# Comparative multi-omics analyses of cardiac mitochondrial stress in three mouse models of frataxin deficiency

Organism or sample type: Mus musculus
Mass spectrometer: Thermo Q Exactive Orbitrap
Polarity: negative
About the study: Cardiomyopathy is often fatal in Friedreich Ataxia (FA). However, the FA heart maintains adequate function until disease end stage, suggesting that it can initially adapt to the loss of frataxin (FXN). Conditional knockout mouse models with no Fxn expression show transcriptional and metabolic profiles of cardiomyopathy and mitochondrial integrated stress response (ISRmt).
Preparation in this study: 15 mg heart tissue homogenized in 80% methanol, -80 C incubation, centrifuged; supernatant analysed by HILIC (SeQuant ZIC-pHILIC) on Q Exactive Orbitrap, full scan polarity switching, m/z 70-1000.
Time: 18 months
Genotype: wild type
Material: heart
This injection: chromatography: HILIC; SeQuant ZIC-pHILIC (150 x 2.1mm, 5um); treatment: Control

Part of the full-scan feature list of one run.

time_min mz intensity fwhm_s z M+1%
19.14 148.015 1.7e5 9 - -
19.14 200.068 1.6e5 10 - -
19.14 174.031 1.6e5 9 - -
19.14 151.026 1.5e5 11 - -
19.14 196.036 1.5e5 11 - -
19.14 204.053 1.5e5 9 - -
19.14 109.016 1.5e5 11 - -
19.14 163.026 1.5e5 10 - -
19.14 188.047 1.4e5 8 - -
19.14 181.037 1.4e5 10 - -
19.14 224.068 1.4e5 10 - -
19.14 183.052 1.3e5 10 - -
19.14 193.037 1.3e5 10 - -
19.14 172.036 1.3e5 11 - -
19.14 106.005 1.3e5 9 - -
19.14 239.079 1.2e5 10 - -
19.14 251.079 1.2e5 9 - -
19.14 228.063 1.2e5 10 - -
19.14 147.020 1.1e5 11 - -
19.14 145.062 1.1e5 9 - -
19.14 211.047 1.1e5 9 - -
19.14 267.074 1.0e5 9 - -
19.14 240.063 1.0e5 10 - -
19.14 181.026 9.8e4 10 - -
19.14 89.014 9.6e4 9 - -
19.14 208.036 9.6e4 11 - -
19.14 161.036 9.3e4 10 - -
19.14 214.047 9.1e4 9 - -
19.14 213.063 8.4e4 9 - -
19.14 215.068 8.4e4 8 - -
19.14 85.012 8.3e4 28 - -
19.14 195.041 8.3e4 9 - -
19.14 244.057 8.0e4 9 - -
19.14 145.041 7.8e4 6 - -
19.14 269.053 7.4e4 11 - -
19.14 199.047 7.1e4 11 - -
19.16 154.026 3.8e5 11 - -
19.16 167.057 3.7e5 9 - -
19.16 140.035 3.6e5 11 - -
19.16 201.026 3.5e5 9 - -
19.16 168.078 3.3e5 8 - -
19.16 196.073 3.3e5 9 - -
19.16 124.004 2.8e5 11 - -
19.16 207.089 2.8e5 8 - -
19.16 153.067 2.8e5 9 - -
19.16 221.068 2.8e5 9 - -
19.16 159.041 2.8e5 11 - -
19.16 181.073 2.7e5 9 - -
19.16 80.025 2.6e5 10 - -
19.16 114.031 2.4e5 10 - -
19.16 206.057 2.4e5 9 - -
19.16 184.073 2.4e5 10 - -
19.16 218.068 2.3e5 9 - -
19.16 85.041 2.2e5 10 - -
19.16 142.062 2.1e5 9 - -
19.16 158.036 2.1e5 9 - -
19.16 173.057 2.1e5 10 - -
19.16 197.068 2.1e5 9 - -
19.16 153.042 2.0e5 10 - -
19.16 179.046 1.9e5 10 - -
19.16 212.068 1.9e5 10 - -
19.16 94.041 1.9e5 10 - -
19.16 219.052 1.7e5 9 - -
19.16 126.067 1.6e5 9 - -
19.16 147.056 1.6e5 8 - -
19.16 198.088 1.5e5 9 - -
19.16 126.056 1.4e5 9 - -
19.16 237.063 1.4e5 10 - -
19.16 211.084 1.4e5 8 - -
19.16 199.073 1.4e5 10 - -
19.16 225.063 1.4e5 10 - -
19.16 248.079 1.3e5 6 - -
19.16 236.079 1.3e5 9 - -
19.16 187.072 1.3e5 10 - -
19.16 197.057 1.2e5 10 - -
19.16 217.003 1.2e5 18 - -
19.16 215.042 1.1e5 9 - -
19.16 216.053 1.1e5 8 - -
19.16 175.025 1.1e5 19 - -
19.16 238.058 1.1e5 10 - -
19.16 84.022 1.0e5 11 - -
19.16 226.083 1.0e5 10 - -
19.16 103.018 1.0e5 10 - -
19.16 105.009 9.6e4 11 - -
19.16 214.083 9.5e4 9 - -
19.16 205.037 9.2e4 11 - -
19.16 252.074 9.2e4 7 - -
19.16 208.084 9.2e4 6 - -
19.16 215.010 9.1e4 13 - -
19.16 83.022 9.1e4 11 - -
19.16 222.052 9.1e4 10 - -
19.16 265.058 8.2e4 19 - -
19.16 186.042 8.2e4 11 - -
19.16 194.068 8.1e4 13 - -
19.16 101.061 8.1e4 11 - -
19.16 249.099 7.9e4 8 - -
19.16 162.042 7.9e4 10 - -
19.16 246.063 7.6e4 10 - -
19.16 192.089 7.3e4 5 - -
19.16 276.074 7.2e4 6 - -
19.18 72.009 3.7e5 11 - -
19.18 203.057 3.4e5 9 - -
19.18 209.068 3.2e5 9 - -
19.18 82.041 3.1e5 9 - -
19.18 207.052 3.0e5 10 - -
19.18 81.046 2.7e5 10 - -
19.18 188.058 2.6e5 9 - -
19.18 183.077 2.5e5 9 - -
19.18 189.042 2.5e5 10 - -
19.18 135.068 2.5e5 9 - -
19.18 223.084 2.2e5 9 - -
19.18 206.068 2.1e5 9 - -
19.18 163.051 2.0e5 9 - -
19.18 210.088 1.8e5 9 - -
19.18 230.068 1.7e5 9 - -
19.18 220.084 1.6e5 9 - -
19.18 108.009 1.5e5 10 - -
19.18 108.045 1.3e5 9 - -
19.18 124.028 1.2e5 11 - -
19.18 77.014 1.1e5 10 - -
19.18 229.084 1.1e5 5 - -
19.18 250.095 1.1e5 8 - -
19.18 99.056 1.0e5 10 - -
19.18 137.024 9.7e4 10 - -
19.18 123.068 9.6e4 11 - -
19.18 156.067 9.3e4 10 - -
19.18 222.063 8.6e4 10 - -
19.18 262.094 8.2e4 6 - -
19.18 169.073 8.1e4 9 - -
